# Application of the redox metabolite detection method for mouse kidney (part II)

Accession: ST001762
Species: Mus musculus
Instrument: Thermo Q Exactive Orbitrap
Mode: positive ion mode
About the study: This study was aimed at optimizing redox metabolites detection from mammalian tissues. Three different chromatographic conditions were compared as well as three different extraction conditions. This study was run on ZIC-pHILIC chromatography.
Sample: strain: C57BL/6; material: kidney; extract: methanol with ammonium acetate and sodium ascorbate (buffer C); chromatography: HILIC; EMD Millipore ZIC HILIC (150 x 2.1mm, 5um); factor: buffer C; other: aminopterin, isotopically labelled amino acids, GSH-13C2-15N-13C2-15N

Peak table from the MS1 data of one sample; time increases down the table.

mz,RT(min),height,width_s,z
302.146,12.01,1.3e5,13,-
828.758,12.01,1.2e5,11,-
464.373,12.01,8.3e4,155,-
578.120,12.05,6.3e5,13,1
215.016,12.05,5.4e5,15,-
828.090,12.05,2.7e5,39,-
612.058,12.05,1.5e5,15,-
828.591,12.05,1.3e5,35,-
407.269,12.05,1.0e5,129,-
436.342,12.05,7.9e4,137,-
230.990,12.05,7.9e4,11,-
327.096,12.05,7.8e4,11,-
238.155,12.05,7.6e4,17,-
162.112,12.08,1.1e6,9,-
827.923,12.08,2.3e5,28,2
188.176,12.08,1.8e5,61,-
230.027,12.08,1.7e5,44,-
165.087,12.08,1.6e5,13,-
256.030,12.08,1.6e5,15,-
229.032,12.08,1.5e5,13,-
688.893,12.08,1.3e5,7,-
114.066,12.08,1.2e5,9,-
249.108,12.08,1.2e5,11,-
240.170,12.08,1.2e5,22,-
118.061,12.08,1.1e5,9,-
413.203,12.08,9.5e4,13,-
261.121,12.08,9.5e4,39,-
404.250,12.08,9.1e4,15,-
231.097,12.08,8.7e4,11,-
204.147,12.08,8.6e4,24,-
290.145,12.08,8.0e4,9,-
381.079,12.08,7.7e4,15,-
600.103,12.08,7.1e4,13,-
301.152,12.12,2.6e5,20,-
236.998,12.12,8.5e4,13,-
399.144,12.16,1.9e5,46,-
621.068,12.16,1.8e5,41,-
189.123,12.16,1.0e5,68,-
640.045,12.19,3.8e5,15,1
142.948,12.19,3.4e5,165,-
688.972,12.19,1.1e5,22,-
376.124,12.19,9.0e4,15,-
340.186,12.19,7.3e4,20,-
322.992,12.19,7.0e4,20,-
486.063,12.23,2.9e5,15,1
206.152,12.23,2.8e5,28,2
606.084,12.23,2.6e5,15,1
246.001,12.23,1.5e5,37,-
662.028,12.23,1.1e5,13,-
287.038,12.23,9.3e4,44,-
688.894,12.23,8.4e4,15,-
628.067,12.23,8.1e4,15,-
375.224,12.27,4.2e5,15,1
234.077,12.27,2.7e5,44,-
188.115,12.27,1.2e5,15,-
508.046,12.27,1.1e5,13,-
348.151,12.27,9.0e4,15,-
175.119,12.27,8.9e4,31,-
358.172,12.27,7.4e4,13,-
411.187,12.30,6.0e5,15,1
116.107,12.30,1.8e5,46,-
415.219,12.30,1.7e5,15,-
232.043,12.30,1.2e5,41,-
993.706,12.30,7.8e4,9,-
129.139,12.30,7.8e4,37,-
400.145,12.34,1.1e5,17,-
214.032,12.34,9.2e4,39,-
746.135,12.36,1.2e5,13,-
429.198,12.38,6.2e5,15,1
406.145,12.38,3.6e5,13,1
147.113,12.38,1.0e5,28,-
428.127,12.38,9.4e4,13,-
324.158,12.38,7.5e4,15,-
117.102,12.38,7.4e4,70,-
147.168,12.38,7.4e4,37,-
744.201,12.39,1.6e5,11,-
371.604,12.41,5.3e5,13,2
250.051,12.41,1.3e5,39,-
451.180,12.41,9.1e4,15,-
218.150,12.41,8.0e4,24,-
746.218,12.43,1.5e5,12,-
627.201,12.45,5.8e5,15,1
742.202,12.45,5.0e5,15,-
764.184,12.45,1.4e5,13,-
649.183,12.45,9.4e4,15,-
378.114,12.45,7.6e4,9,-
112.087,12.56,8.4e5,35,-
676.503,12.56,1.6e5,17,-
220.925,12.56,9.8e4,41,-
266.966,12.59,9.9e4,79,-
341.003,12.63,2.2e5,15,-
498.219,12.63,9.0e4,15,-
362.985,12.63,8.2e4,17,-
164.128,12.63,8.1e4,76,-
732.628,12.67,9.3e5,31,-
732.794,12.67,4.9e5,26,-
246.181,12.67,1.7e5,22,-
879.152,12.67,1.0e5,15,-
468.209,12.67,9.0e4,15,-
328.057,12.67,9.0e4,11,-
799.048,12.70,1.0e6,33,-
798.775,12.70,1.0e6,26,-
799.139,12.70,9.4e5,26,-
798.683,12.70,5.9e5,26,-
799.320,12.70,3.6e5,31,-
878.952,12.70,2.9e5,28,-
306.075,12.70,2.8e5,15,-
675.965,12.70,1.1e5,17,-
735.539,12.70,1.1e5,9,-
209.128,12.70,1.1e5,22,-
189.149,12.70,9.2e4,11,-
746.550,12.72,1.0e5,20,-
799.412,12.74,3.6e5,20,-
878.552,12.74,3.1e5,26,2
732.126,12.74,2.9e5,28,-
976.056,12.74,2.8e5,20,-
676.425,12.74,1.5e5,28,-
731.042,12.74,1.0e5,9,1
797.589,12.74,9.9e4,9,-
621.444,12.74,7.1e4,17,-
743.633,12.76,1.7e5,22,-
743.714,12.76,1.1e5,14,-
732.211,12.78,6.5e5,28,3
422.036,12.78,5.4e5,15,1
878.752,12.78,4.9e5,20,-
581.042,12.78,4.5e5,17,1
676.195,12.78,3.9e5,24,-
676.272,12.78,3.6e5,28,-
676.041,12.78,2.8e5,17,-
676.350,12.78,2.5e5,24,-
130.086,12.78,2.2e5,26,-
975.944,12.78,1.9e5,20,3
646.989,12.78,1.8e5,20,-
189.151,12.78,1.4e5,15,-
190.157,12.78,1.1e5,22,-
252.159,12.78,7.3e4,204,-
746.296,12.79,2.2e5,25,-
746.213,12.79,1.6e5,7,-
810.507,12.81,1.1e6,22,-
732.294,12.81,1.1e6,28,-
810.598,12.81,9.0e5,20,-
799.230,12.81,7.9e5,22,-
163.108,12.81,7.8e5,24,1
625.006,12.81,7.6e5,20,1
810.780,12.81,5.7e5,28,-
810.871,12.81,5.4e5,28,-
878.651,12.81,4.5e5,26,-
878.851,12.81,3.1e5,31,-
686.122,12.81,3.0e5,17,-
676.118,12.81,3.0e5,31,-
798.593,12.81,3.0e5,26,-
810.962,12.81,2.9e5,26,-
976.167,12.81,2.8e5,24,-
618.989,12.81,2.8e5,20,-
878.451,12.81,2.7e5,24,-
976.391,12.81,2.6e5,17,-
891.657,12.81,2.4e5,26,-
685.969,12.81,2.4e5,24,-
811.053,12.81,2.0e5,20,-
640.972,12.81,1.8e5,20,-
743.550,12.81,1.7e5,24,-
891.257,12.81,1.6e5,24,2
798.502,12.81,1.2e5,7,-
990.619,12.81,1.1e5,15,-
662.954,12.81,9.6e4,20,-
166.071,12.81,6.9e4,11,-
732.711,12.85,7.7e5,22,-
118.086,12.85,4.0e5,11,-
743.465,12.85,2.9e5,22,-
891.558,12.85,2.7e5,22,-
810.234,12.85,2.2e5,17,-
976.501,12.85,2.1e5,24,-
990.508,12.85,1.9e5,17,-
746.464,12.85,1.3e5,17,-
686.276,12.85,1.1e5,13,-
810.689,12.88,7.8e5,24,-
743.133,12.88,6.5e5,28,-
742.966,12.88,5.4e5,22,3
115.087,12.88,5.0e5,20,-
132.102,12.88,2.8e5,31,-
742.797,12.88,2.2e5,20,-
732.961,12.88,1.4e5,24,-
218.150,12.88,1.1e5,22,-
743.048,12.92,8.8e5,26,-
810.416,12.92,7.5e5,22,-
743.216,12.92,6.8e5,22,-
891.356,12.92,2.2e5,24,2
686.046,12.92,2.2e5,26,-
685.891,12.92,1.8e5,26,-
70.065,12.92,1.2e5,20,-
89.107,12.92,1.0e5,113,-
637.042,12.92,8.2e4,9,-
742.881,12.96,2.8e5,24,2
891.458,12.96,2.7e5,26,-
686.201,12.96,2.3e5,20,-
811.145,12.96,1.1e5,13,-
810.326,12.99,3.9e5,24,-
732.877,12.99,2.0e5,9,-
990.285,12.99,1.0e5,15,-
990.397,12.99,9.2e4,13,-
